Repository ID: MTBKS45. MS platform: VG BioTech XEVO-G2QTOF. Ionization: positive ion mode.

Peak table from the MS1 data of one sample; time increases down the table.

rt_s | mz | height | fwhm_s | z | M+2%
349 | 130.008 | 2.9e2 | 1 | - | -
350 | 158.003 | 3.2e2 | 3 | - | -
350 | 110.521 | 3.6e2 | 1 | - | -
350 | 182.982 | 3.3e2 | 1 | - | -
350 | 184.987 | 3.1e2 | 1 | - | -
350 | 154.991 | 3.9e2 | 3 | - | -
350 | 182.987 | 3.7e2 | 2 | - | -
351 | 128.949 | 3.7e2 | 3 | - | -
351 | 199.984 | 2.8e2 | 1 | - | -
351 | 171.994 | 3.6e2 | 1 | - | -
351 | 169.981 | 3.4e2 | 1 | - | -
351 | 186.982 | 2.7e2 | 1 | - | -
352 | 171.151 | 3.4e2 | 1 | - | -
352 | 156.967 | 3.1e2 | 4 | - | -
352 | 199.990 | 5.3e2 | 3 | - | -
352 | 158.001 | 3.7e2 | 2 | - | -
353 | 171.990 | 3.5e2 | 1 | - | -
354 | 171.994 | 4.1e2 | 1 | - | -
354 | 113.964 | 3.4e2 | 1 | - | -
354 | 169.978 | 4.1e2 | 2 | - | -
354 | 199.989 | 4.7e2 | 2 | - | -
355 | 207.067 | 3.8e2 | 1 | - | -
355 | 171.991 | 2.9e2 | 2 | - | -
356 | 182.985 | 5.3e2 | 4 | - | -
356 | 171.995 | 4.0e2 | 2 | - | -
357 | 158.004 | 3.6e2 | 1 | - | -
358 | 128.950 | 3.7e2 | 0 | - | -
358 | 141.960 | 5.0e2 | 1 | - | -
359 | 199.989 | 5.8e2 | 1 | - | -
359 | 154.991 | 4.8e2 | 1 | - | -
360 | 128.950 | 4.2e2 | 2 | - | -
360 | 171.993 | 3.7e2 | 1 | - | -
360 | 182.985 | 5.6e2 | 1 | - | -
361 | 128.953 | 5.6e2 | 1 | - | -
361 | 113.017 | 2.7e2 | 1 | - | -
361 | 154.990 | 4.7e2 | 3 | - | -
361 | 169.980 | 2.9e2 | 1 | - | -
362 | 130.007 | 2.8e2 | 1 | - | -
362 | 171.990 | 2.7e2 | 1 | - | -
362 | 158.003 | 4.3e2 | 4 | - | -
362 | 113.964 | 2.8e2 | 1 | - | -
362 | 184.989 | 2.8e2 | 2 | - | -
363 | 184.984 | 3.4e2 | 1 | - | -
363 | 156.967 | 2.7e2 | 3 | - | -
364 | 113.964 | 4.1e2 | 1 | - | -
364 | 171.147 | 3.0e2 | 1 | - | -
364 | 137.987 | 4.0e2 | 1 | - | -
364 | 154.992 | 3.4e2 | 1 | - | -
365 | 158.003 | 4.2e2 | 3 | - | -
365 | 154.989 | 3.1e2 | 1 | - | -
366 | 219.172 | 2.9e2 | 1 | - | -
366 | 264.233 | 2.8e2 | 1 | - | -
366 | 154.993 | 3.4e2 | 2 | - | -
366 | 182.986 | 5.7e2 | 4 | - | -
367 | 171.993 | 3.2e2 | 2 | - | -
367 | 159.967 | 3.1e2 | 4 | - | -
367 | 199.988 | 5.6e2 | 3 | - | -
368 | 184.989 | 3.5e2 | 3 | - | -
368 | 182.983 | 4.5e2 | 2 | - | -
368 | 171.995 | 3.1e2 | 1 | - | -
368 | 113.963 | 3.3e2 | 3 | - | -
370 | 141.959 | 5.8e2 | 5 | 1 | -
370 | 171.990 | 3.5e2 | 1 | - | -
370 | 154.990 | 4.5e2 | 2 | - | -
370 | 199.986 | 3.0e2 | 1 | - | -
370 | 171.994 | 4.1e2 | 1 | - | -
370 | 156.966 | 3.1e2 | 1 | - | -
370 | 110.522 | 2.9e2 | 1 | - | -
371 | 158.003 | 3.7e2 | 3 | - | -
371 | 111.522 | 4.0e2 | 1 | - | -
371 | 171.149 | 3.1e2 | 1 | - | -
371 | 169.978 | 3.6e2 | 3 | - | -
371 | 184.985 | 3.4e2 | 2 | - | -
371 | 169.983 | 3.5e2 | 1 | - | -
371 | 158.006 | 3.4e2 | 1 | - | -
371 | 182.981 | 3.0e2 | 1 | - | -
372 | 163.039 | 4.8e2 | 3 | 1 | -
372 | 156.968 | 2.9e2 | 1 | - | -
373 | 182.986 | 5.0e2 | 1 | - | -
374 | 169.976 | 3.2e2 | 1 | - | -
374 | 199.988 | 4.5e2 | 2 | - | -
374 | 182.983 | 4.5e2 | 1 | - | -
375 | 184.984 | 3.3e2 | 4 | - | -
375 | 158.003 | 4.4e2 | 1 | - | -
375 | 113.963 | 2.8e2 | 1 | - | -
375 | 156.966 | 2.8e2 | 2 | - | -
376 | 169.980 | 2.8e2 | 1 | - | -
376 | 226.179 | 4.7e2 | 3 | - | -
377 | 226.182 | 4.2e2 | 1 | - | -
377 | 199.990 | 3.6e2 | 1 | - | -
377 | 113.964 | 3.4e2 | 1 | - | -
378 | 110.521 | 3.0e2 | 3 | - | -
379 | 182.990 | 3.9e2 | 1 | - | -
379 | 159.966 | 3.5e2 | 2 | - | -
379 | 169.978 | 3.2e2 | 4 | - | -
380 | 141.962 | 3.2e2 | 1 | - | -
381 | 128.956 | 2.7e2 | 1 | - | -
381 | 159.963 | 3.0e2 | 2 | - | -
381 | 184.984 | 3.1e2 | 1 | - | -
381 | 182.984 | 6.6e2 | 5 | - | -
381 | 141.958 | 6.0e2 | 3 | - | -
382 | 128.950 | 4.6e2 | 2 | - | -
382 | 154.988 | 2.9e2 | 2 | - | -
382 | 199.987 | 5.2e2 | 3 | - | -
382 | 169.977 | 4.3e2 | 0 | - | -
383 | 171.990 | 3.1e2 | 2 | - | -
383 | 154.991 | 3.1e2 | 1 | - | -
384 | 176.972 | 2.8e2 | 2 | - | -
384 | 184.983 | 2.8e2 | 1 | - | -
384 | 110.520 | 3.1e2 | 3 | - | -
385 | 158.000 | 2.9e2 | 1 | - | -
385 | 130.007 | 3.2e2 | 1 | - | -
386 | 158.005 | 3.1e2 | 1 | - | -
386 | 111.521 | 2.9e2 | 1 | - | -
386 | 141.962 | 2.7e2 | 1 | - | -
386 | 113.965 | 2.8e2 | 0 | - | -
386 | 199.989 | 3.7e2 | 2 | - | -
387 | 182.961 | 2.7e2 | 0 | - | -
387 | 111.522 | 4.2e2 | 1 | - | -
387 | 171.993 | 4.1e2 | 0 | - | -
387 | 169.977 | 4.7e2 | 3 | - | -
387 | 158.002 | 3.4e2 | 2 | - | -
387 | 128.951 | 3.7e2 | 1 | - | -
388 | 110.521 | 2.9e2 | 1 | - | -
388 | 182.988 | 4.1e2 | 1 | - | -
388 | 137.989 | 2.7e2 | 3 | - | -
389 | 113.966 | 3.7e2 | 1 | - | -
389 | 199.991 | 3.2e2 | 1 | - | -
389 | 159.964 | 2.8e2 | 2 | - | -
389 | 156.966 | 3.1e2 | 1 | - | -
390 | 128.949 | 3.4e2 | 2 | - | -
391 | 182.985 | 5.7e2 | 7 | - | -
391 | 137.987 | 3.0e2 | 2 | - | -
392 | 171.151 | 2.8e2 | 2 | - | -
392 | 128.949 | 3.3e2 | 1 | - | -
392 | 111.520 | 2.9e2 | 4 | - | -
392 | 128.951 | 4.0e2 | 2 | - | -
393 | 176.971 | 3.1e2 | 1 | - | -
393 | 159.963 | 2.8e2 | 1 | - | -
393 | 199.986 | 5.2e2 | 1 | - | -
394 | 169.974 | 3.2e2 | 1 | - | -
395 | 158.001 | 3.6e2 | 1 | - | -
395 | 141.957 | 5.5e2 | 1 | - | -
395 | 137.987 | 3.7e2 | 2 | - | -
395 | 158.004 | 3.5e2 | 3 | - | -
395 | 111.521 | 4.0e2 | 1 | - | -
395 | 171.992 | 3.9e2 | 6 | - | -
396 | 182.986 | 5.4e2 | 3 | - | -
396 | 184.985 | 3.8e2 | 1 | - | -
396 | 199.986 | 4.9e2 | 3 | - | -
397 | 130.007 | 2.7e2 | 2 | - | -
397 | 176.969 | 2.7e2 | 1 | - | -
398 | 199.989 | 4.0e2 | 1 | - | -
398 | 113.964 | 3.7e2 | 2 | - | -
399 | 169.979 | 3.2e2 | 2 | - | -
399 | 111.523 | 3.0e2 | 1 | - | -
399 | 182.987 | 4.4e2 | 1 | - | -
399 | 171.989 | 2.7e2 | 2 | - | -
399 | 171.150 | 2.7e2 | 1 | - | -
399 | 111.521 | 2.7e2 | 2 | - | -
399 | 158.001 | 3.1e2 | 2 | - | -
399 | 171.994 | 3.7e2 | 1 | - | -
399 | 159.967 | 3.6e2 | 1 | - | -
400 | 154.990 | 4.7e2 | 1 | - | -
400 | 137.987 | 3.5e2 | 3 | - | -
400 | 184.987 | 3.5e2 | 2 | - | -
401 | 184.984 | 3.3e2 | 2 | - | -
401 | 159.966 | 3.4e2 | 2 | - | -
401 | 158.002 | 3.0e2 | 1 | - | -
402 | 199.990 | 3.9e2 | 1 | - | -
402 | 141.958 | 5.7e2 | 1 | - | -
402 | 182.988 | 4.2e2 | 2 | - | -
402 | 171.993 | 4.1e2 | 2 | - | -
402 | 111.522 | 2.8e2 | 2 | - | -
402 | 158.001 | 3.5e2 | 1 | - | -
402 | 159.965 | 2.8e2 | 1 | - | -
402 | 141.960 | 4.0e2 | 2 | - | -
402 | 169.976 | 3.2e2 | 3 | - | -
403 | 182.964 | 3.1e2 | 1 | - | -
403 | 184.989 | 3.0e2 | 1 | - | -
403 | 199.988 | 3.7e2 | 2 | - | -
403 | 182.985 | 6.3e2 | 4 | - | -
404 | 156.965 | 3.0e2 | 1 | - | -
404 | 186.984 | 2.7e2 | 1 | - | -
404 | 128.950 | 4.3e2 | 4 | - | -
404 | 111.521 | 3.6e2 | 3 | - | -
404 | 154.991 | 4.3e2 | 2 | - | -
405 | 158.005 | 4.4e2 | 0 | - | -
405 | 154.987 | 2.8e2 | 1 | - | -
405 | 184.988 | 3.1e2 | 2 | - | -
406 | 169.980 | 3.6e2 | 1 | - | -
406 | 113.963 | 4.3e2 | 1 | - | -
406 | 154.993 | 2.7e2 | 1 | - | -
406 | 111.522 | 2.9e2 | 1 | - | -
406 | 113.965 | 4.0e2 | 1 | - | -
406 | 111.520 | 2.7e2 | 1 | - | -
406 | 158.000 | 3.5e2 | 1 | - | -
406 | 158.006 | 2.9e2 | 1 | - | -
406 | 171.993 | 3.5e2 | 2 | - | -
407 | 184.985 | 3.5e2 | 2 | - | -
407 | 128.952 | 4.8e2 | 2 | - | -
407 | 159.965 | 3.6e2 | 3 | - | -
407 | 182.960 | 2.8e2 | 1 | - | -
407 | 182.984 | 4.4e2 | 1 | - | -
407 | 199.988 | 4.0e2 | 3 | - | -
407 | 154.991 | 3.4e2 | 1 | - | -
407 | 156.967 | 2.9e2 | 1 | - | -
408 | 110.520 | 3.5e2 | 1 | - | -
408 | 199.983 | 2.8e2 | 1 | - | -
408 | 141.959 | 4.5e2 | 2 | - | -
408 | 158.003 | 3.4e2 | 2 | - | -
408 | 139.988 | 2.8e2 | 1 | - | -
409 | 169.977 | 4.1e2 | 4 | - | -
409 | 171.151 | 3.6e2 | 1 | - | -
409 | 184.985 | 5.2e2 | 1 | - | -
409 | 154.989 | 3.1e2 | 3 | - | -
410 | 141.956 | 4.0e2 | 1 | - | -
410 | 130.009 | 2.9e2 | 1 | - | -
410 | 199.988 | 4.5e2 | 4 | - | -
411 | 171.993 | 3.2e2 | 6 | - | -
411 | 482.221 | 3.1e2 | 1 | 1 | -
412 | 335.059 | 4.8e2 | 2 | - | -
412 | 518.101 | 2.9e2 | 1 | - | -
412 | 482.228 | 3.8e2 | 1 | - | -
412 | 169.975 | 3.5e2 | 1 | - | -
412 | 159.962 | 2.7e2 | 1 | - | -
413 | 518.105 | 4.3e2 | 1 | - | -
413 | 113.961 | 2.7e2 | 1 | - | -
413 | 127.040 | 4.6e2 | 1 | - | -
413 | 231.055 | 2.8e2 | 2 | - | -
413 | 335.061 | 5.9e2 | 3 | - | -
413 | 111.521 | 3.1e2 | 3 | - | -
413 | 213.042 | 2.8e2 | 2 | - | -
414 | 231.050 | 3.7e2 | 2 | - | -
414 | 317.048 | 6.4e2 | 1 | - | -
414 | 159.965 | 4.2e2 | 1 | - | -
414 | 111.523 | 3.2e2 | 2 | - | -
414 | 171.993 | 3.3e2 | 2 | - | -
415 | 109.027 | 2.7e2 | 1 | - | -
415 | 111.519 | 2.8e2 | 2 | - | -
415 | 154.990 | 5.4e2 | 3 | 1 | -
415 | 128.951 | 4.5e2 | 5 | - | -
415 | 158.001 | 4.0e2 | 3 | - | -
416 | 199.990 | 4.4e2 | 1 | - | -
416 | 199.987 | 4.0e2 | 4 | - | -
416 | 156.967 | 2.9e2 | 1 | - | -
416 | 169.976 | 4.3e2 | 4 | - | -
416 | 171.991 | 3.3e2 | 1 | - | -
416 | 137.986 | 2.7e2 | 1 | - | -
417 | 141.959 | 5.0e2 | 3 | - | -
417 | 128.949 | 5.2e2 | 2 | - | -
418 | 130.008 | 2.8e2 | 2 | - | -
418 | 184.984 | 4.3e2 | 2 | - | -
418 | 113.964 | 3.4e2 | 1 | - | -
418 | 171.994 | 3.6e2 | 2 | - | -
418 | 137.987 | 2.7e2 | 2 | - | -
419 | 182.986 | 6.3e2 | 6 | - | -
419 | 228.196 | 3.5e2 | 1 | - | -
419 | 159.964 | 2.9e2 | 1 | - | -
419 | 111.518 | 3.1e2 | 1 | - | -
421 | 171.150 | 3.4e2 | 1 | - | -
421 | 111.522 | 3.3e2 | 1 | - | -
422 | 158.002 | 3.6e2 | 1 | - | -
422 | 110.522 | 2.7e2 | 1 | - | -
422 | 199.989 | 4.0e2 | 1 | - | -
422 | 169.977 | 4.0e2 | 5 | - | -
422 | 113.966 | 2.8e2 | 1 | - | -
423 | 156.965 | 3.0e2 | 1 | - | -
423 | 186.981 | 2.9e2 | 1 | - | -
423 | 159.963 | 2.8e2 | 1 | - | -
423 | 128.953 | 3.1e2 | 1 | - | -
423 | 158.005 | 2.9e2 | 1 | - | -
423 | 112.521 | 2.9e2 | 1 | - | -
424 | 154.989 | 4.6e2 | 2 | - | -
424 | 195.993 | 2.8e2 | 1 | - | -
424 | 184.985 | 4.1e2 | 4 | - | -
424 | 193.157 | 2.8e2 | 1 | - | -
425 | 182.988 | 6.1e2 | 1 | - | -
425 | 199.988 | 4.3e2 | 3 | - | -
425 | 113.963 | 3.2e2 | 3 | - | -
425 | 110.521 | 3.8e2 | 1 | - | -
425 | 111.521 | 4.8e2 | 1 | - | -
425 | 158.003 | 4.2e2 | 2 | - | -
426 | 182.985 | 6.1e2 | 7 | 1 | -
426 | 159.964 | 3.4e2 | 2 | - | -
426 | 141.959 | 5.7e2 | 1 | - | -
427 | 113.017 | 2.9e2 | 2 | - | -
427 | 228.195 | 5.3e2 | 2 | - | -
427 | 171.994 | 4.4e2 | 3 | - | -
428 | 128.949 | 2.9e2 | 4 | - | -
428 | 137.988 | 3.7e2 | 6 | - | -
428 | 176.973 | 2.8e2 | 1 | - | -
428 | 154.994 | 3.2e2 | 1 | - | -
430 | 234.099 | 4.0e2 | 4 | - | -
430 | 154.989 | 4.0e2 | 2 | - | -
431 | 158.000 | 2.9e2 | 3 | - | -
431 | 171.149 | 3.1e2 | 3 | - | -
431 | 111.521 | 4.3e2 | 1 | - | -
431 | 110.521 | 3.6e2 | 4 | - | -
431 | 159.962 | 2.7e2 | 2 | - | -
431 | 184.985 | 4.8e2 | 4 | - | -
432 | 128.950 | 4.4e2 | 1 | - | -
432 | 154.994 | 3.5e2 | 1 | - | -
433 | 184.986 | 4.2e2 | 1 | - | -
433 | 158.153 | 3.7e2 | 2 | - | -
433 | 156.965 | 3.2e2 | 1 | - | -
433 | 113.963 | 3.5e2 | 3 | - | -
433 | 169.981 | 3.0e2 | 1 | - | -
433 | 137.987 | 2.8e2 | 3 | - | -
433 | 171.150 | 3.3e2 | 1 | - | -
434 | 171.993 | 4.3e2 | 1 | - | -
434 | 158.005 | 2.7e2 | 2 | - | -
434 | 199.986 | 3.1e2 | 1 | - | -
435 | 141.959 | 5.0e2 | 3 | - | -
435 | 111.520 | 4.7e2 | 0 | - | -
435 | 154.991 | 5.3e2 | 1 | - | -
435 | 182.985 | 6.3e2 | 5 | - | -
435 | 159.966 | 3.5e2 | 4 | - | -
436 | 158.002 | 4.0e2 | 0 | - | -
436 | 184.984 | 4.5e2 | 3 | - | -
436 | 199.986 | 3.0e2 | 1 | - | -
436 | 169.977 | 4.0e2 | 1 | - | -
436 | 112.520 | 2.9e2 | 1 | - | -
437 | 111.523 | 3.8e2 | 2 | - | -
437 | 158.027 | 3.8e2 | 1 | - | -
437 | 184.987 | 4.0e2 | 2 | - | -
437 | 154.991 | 4.1e2 | 3 | - | -
437 | 223.063 | 2.7e2 | 1 | - | -
437 | 171.993 | 4.2e2 | 2 | - | -
437 | 158.001 | 2.8e2 | 2 | - | -
438 | 140.995 | 2.8e2 | 1 | - | -
438 | 288.289 | 2.7e2 | 1 | - | -
438 | 154.988 | 3.7e2 | 3 | - | -
438 | 113.016 | 2.9e2 | 1 | - | -
439 | 158.027 | 5.9e2 | 4 | - | -
439 | 199.989 | 4.1e2 | 4 | - | -
439 | 110.521 | 3.0e2 | 4 | - | -
439 | 171.150 | 2.9e2 | 1 | - | -
439 | 140.998 | 4.6e2 | 3 | - | -
440 | 184.986 | 5.1e2 | 1 | - | -
440 | 171.994 | 3.6e2 | 2 | - | -
440 | 169.976 | 2.9e2 | 2 | - | -
440 | 182.988 | 3.6e2 | 2 | - | -
440 | 111.520 | 5.5e2 | 1 | - | -
440 | 215.094 | 2.9e2 | 2 | - | -
441 | 128.950 | 4.6e2 | 1 | - | -
441 | 139.987 | 3.2e2 | 4 | - | -
441 | 182.986 | 6.6e2 | 8 | - | -
441 | 159.963 | 2.8e2 | 1 | - | -
441 | 141.958 | 5.0e2 | 3 | - | -
441 | 249.203 | 2.8e2 | 1 | - | -
442 | 159.968 | 3.0e2 | 1 | - | -
442 | 184.985 | 6.1e2 | 2 | - | -
443 | 186.983 | 2.8e2 | 1 | - | -
443 | 214.095 | 3.0e2 | 1 | - | -
443 | 171.993 | 3.6e2 | 3 | - | -
443 | 158.002 | 3.3e2 | 5 | - | -
444 | 214.085 | 3.4e2 | 1 | - | -
444 | 169.977 | 3.4e2 | 2 | - | -
444 | 113.964 | 3.7e2 | 1 | - | -
445 | 141.959 | 5.6e2 | 4 | - | -
445 | 158.004 | 3.8e2 | 3 | - | -
445 | 169.975 | 3.6e2 | 1 | - | -
445 | 199.989 | 4.0e2 | 2 | - | -
445 | 171.994 | 2.8e2 | 1 | - | -
446 | 110.520 | 2.7e2 | 1 | - | -
446 | 288.287 | 4.0e2 | 1 | - | -
446 | 111.525 | 2.9e2 | 1 | - | -
446 | 214.087 | 2.9e2 | 1 | - | -
446 | 288.296 | 6.1e2 | 1 | - | -
447 | 128.952 | 4.1e2 | 1 | - | -
447 | 288.291 | 5.8e2 | 2 | - | -
447 | 158.003 | 3.5e2 | 2 | - | -
448 | 186.983 | 2.9e2 | 1 | - | -
448 | 171.993 | 3.2e2 | 1 | - | -
448 | 169.978 | 3.2e2 | 7 | - | -
449 | 111.520 | 3.7e2 | 1 | - | -
449 | 154.990 | 4.5e2 | 5 | - | -
449 | 139.987 | 3.8e2 | 0 | - | -
449 | 137.985 | 4.0e2 | 1 | - | -
450 | 113.017 | 3.0e2 | 1 | - | -
450 | 182.987 | 5.7e2 | 2 | - | -
450 | 288.296 | 4.4e2 | 2 | - | -
450 | 171.992 | 3.0e2 | 1 | - | -
450 | 113.965 | 3.0e2 | 2 | - | -
450 | 171.149 | 2.8e2 | 1 | - | -
451 | 156.966 | 3.5e2 | 1 | - | -
452 | 128.951 | 3.9e2 | 2 | - | -
452 | 137.988 | 3.2e2 | 2 | - | -
452 | 182.985 | 5.8e2 | 3 | 1 | -
452 | 139.989 | 3.3e2 | 2 | - | -
453 | 184.986 | 5.7e2 | 1 | - | -
453 | 159.963 | 3.0e2 | 2 | - | -
454 | 195.994 | 2.8e2 | 1 | - | -
454 | 112.519 | 2.7e2 | 1 | - | -
454 | 156.966 | 3.3e2 | 2 | - | -
455 | 159.964 | 2.9e2 | 1 | - | -
455 | 110.521 | 3.5e2 | 3 | - | -
455 | 111.522 | 5.5e2 | 3 | - | -
456 | 199.989 | 4.9e2 | 3 | - | -
